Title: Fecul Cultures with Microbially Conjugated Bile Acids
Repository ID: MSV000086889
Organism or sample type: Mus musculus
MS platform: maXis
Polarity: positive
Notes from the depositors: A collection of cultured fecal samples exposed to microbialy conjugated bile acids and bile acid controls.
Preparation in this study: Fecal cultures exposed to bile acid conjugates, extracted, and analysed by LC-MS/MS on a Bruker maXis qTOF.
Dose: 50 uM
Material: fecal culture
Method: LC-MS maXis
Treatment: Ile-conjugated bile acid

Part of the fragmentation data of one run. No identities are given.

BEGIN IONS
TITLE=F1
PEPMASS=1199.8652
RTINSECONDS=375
415.278 998
416.281 268
417.285 33
433.289 166
434.294 43
807.568 999
808.571 539
809.574 148
810.576 24
END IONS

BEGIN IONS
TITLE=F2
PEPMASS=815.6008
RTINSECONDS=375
161.131 16
175.149 14
189.162 18
195.137 14
201.161 12
209.133 16
213.156 14
259.168 16
261.178 14
305.092 13
319.244 20
337.248 74
338.262 25
356.271 16
357.279 125
358.284 49
369.277 999
370.280 241
371.289 37
385.269 30
387.288 715
388.293 215
389.295 20
405.297 67
406.305 26
417.280 12
421.230 19
423.169 21
423.216 17
423.255 13
424.276 12
424.342 13
425.210 16
425.237 16
427.200 12
427.234 12
END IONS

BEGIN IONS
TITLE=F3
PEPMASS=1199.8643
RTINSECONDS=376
415.280 999
416.283 249
417.285 38
433.290 144
434.294 40
807.572 876
808.576 458
809.578 120
810.580 24
END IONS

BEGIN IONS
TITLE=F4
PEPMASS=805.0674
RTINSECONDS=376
357.277 60
358.281 17
375.287 19
410.326 61
411.327 11
415.279 999
416.283 162
417.285 14
433.289 139
434.294 26
608.418 28
608.916 25
785.592 17
END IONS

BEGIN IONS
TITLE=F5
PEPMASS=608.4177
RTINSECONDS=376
112.079 22
125.054 24
163.145 32
181.120 30
183.099 42
193.118 28
201.164 21
207.139 22
213.067 34
213.100 28
217.105 29
217.133 27
221.114 20
261.178 29
303.177 22
323.172 23
337.233 20
339.184 22
339.277 39
340.179 22
341.154 22
357.275 999
358.279 308
359.282 56
412.265 38
413.271 26
421.270 26
431.252 41
449.261 57
453.273 21
467.269 87
468.269 40
599.402 20
605.303 25
608.420 35
END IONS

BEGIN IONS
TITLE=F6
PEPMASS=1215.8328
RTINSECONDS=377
431.252 418
432.259 123
433.252 54
823.536 999
824.020 25
824.239 14
824.538 597
825.541 234
826.558 38
1215.833 17
END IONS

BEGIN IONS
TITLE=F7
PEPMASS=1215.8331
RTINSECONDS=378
359.289 23
426.182 22
430.134 25
431.252 291
432.259 129
449.261 25
821.519 55
823.535 999
824.539 489
825.544 111
826.549 35
827.527 25
END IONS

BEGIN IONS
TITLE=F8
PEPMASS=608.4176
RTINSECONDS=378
89.057 36
129.095 35
135.117 36
152.125 51
153.055 38
155.110 41
157.085 53
163.112 66
163.151 74
169.116 40
183.098 41
187.143 56
195.130 98
201.165 36
207.134 40
213.118 34
215.096 46
217.107 54
217.190 47
221.148 56
229.189 65
233.161 34
234.089 39
269.127 34
317.174 47
338.118 42
339.185 44
357.277 999
358.281 372
372.169 41
431.252 97
449.257 124
450.260 64
467.266 104
493.287 39
606.264 40
END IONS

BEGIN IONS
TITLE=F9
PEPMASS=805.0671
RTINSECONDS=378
357.276 98
358.279 18
375.286 31
410.324 54
411.330 18
413.177 12
413.263 92
414.266 24
415.279 999
416.281 165
417.287 11
433.290 151
434.292 31
456.305 11
608.421 31
608.920 23
END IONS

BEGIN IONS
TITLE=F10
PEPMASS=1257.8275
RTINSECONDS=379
415.279 18
471.204 12
472.211 15
473.239 999
474.243 253
475.237 287
476.239 54
477.251 13
807.579 12
808.596 16
829.555 46
830.554 21
865.535 274
866.542 129
867.538 90
868.544 34
END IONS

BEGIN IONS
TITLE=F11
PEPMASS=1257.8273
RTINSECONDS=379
471.227 26
473.239 999
474.244 254
475.236 195
476.240 51
807.569 21
808.578 16
809.578 15
829.551 28
865.532 214
866.531 101
867.521 55
868.543 15
END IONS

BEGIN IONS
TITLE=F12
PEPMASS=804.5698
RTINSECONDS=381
357.277 69
358.279 36
375.284 28
408.308 15
410.326 50
411.159 10
411.203 14
413.265 166
414.264 25
415.192 19
415.280 999
416.285 129
433.289 118
434.289 18
608.424 12
END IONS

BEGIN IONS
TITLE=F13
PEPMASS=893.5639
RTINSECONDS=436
107.049 30
139.073 35
155.062 47
167.108 33
193.081 29
203.023 29
237.108 32
435.001 41
467.198 31
485.234 53
487.253 999
488.257 221
489.250 484
490.241 56
491.251 54
869.263 30
END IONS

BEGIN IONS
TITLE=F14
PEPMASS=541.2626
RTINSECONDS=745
93.071 74
96.083 73
123.039 140
124.091 63
136.053 52
137.053 75
179.065 170
179.105 61
181.080 60
190.106 61
191.062 75
193.083 97
195.059 58
195.098 141
209.068 62
223.092 58
235.130 75
237.106 138
237.145 63
238.116 70
251.121 56
252.264 155
253.099 136
264.264 999
265.097 57
265.265 195
281.129 65
282.279 234
295.111 58
295.148 105
311.180 64
320.158 62
337.150 58
365.225 53
539.271 57
541.255 82
END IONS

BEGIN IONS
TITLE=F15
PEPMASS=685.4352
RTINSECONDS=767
123.042 90
137.057 267
165.054 110
169.045 85
179.078 96
181.080 204
182.081 76
183.063 68
193.083 113
196.071 82
197.079 108
207.100 71
209.079 137
211.098 132
223.092 70
237.110 140
239.090 68
251.091 71
253.142 88
255.115 148
267.119 152
279.123 86
281.134 92
289.101 69
309.133 83
313.169 80
323.145 100
329.157 107
341.158 118
351.189 78
355.208 73
365.193 70
367.168 115
371.212 70
381.189 122
685.435 999
END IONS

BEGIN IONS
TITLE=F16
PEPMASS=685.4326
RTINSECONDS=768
121.062 22
123.038 71
125.023 27
137.062 36
177.087 32
179.063 25
179.106 32
181.084 56
183.059 41
193.091 26
195.099 30
197.076 35
209.076 102
211.085 22
235.137 26
237.107 77
249.109 22
251.088 40
267.121 24
271.100 28
281.134 31
295.154 23
307.153 28
307.186 22
311.142 28
323.142 47
325.167 22
341.150 30
343.173 22
351.179 27
370.183 23
377.147 23
385.209 22
387.187 24
387.215 41
685.438 999
END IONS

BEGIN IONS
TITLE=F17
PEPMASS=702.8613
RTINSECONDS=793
121.099 32
124.046 31
128.952 50
158.962 109
165.048 29
173.106 36
184.070 105
195.100 33
226.951 999
227.952 49
249.966 27
257.074 39
267.116 42
268.124 32
282.276 31
294.291 31
294.941 45
362.925 117
373.122 28
430.911 88
563.500 49
END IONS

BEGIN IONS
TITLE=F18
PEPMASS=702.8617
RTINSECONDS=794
97.066 45
135.110 35
137.132 40
158.964 117
171.075 34
184.072 104
193.062 47
203.029 38
226.950 999
228.034 41
269.043 34
269.074 36
294.935 92
357.140 38
362.923 161
363.922 51
428.907 43
430.905 142
431.215 34
563.506 122
564.501 64
659.472 43
END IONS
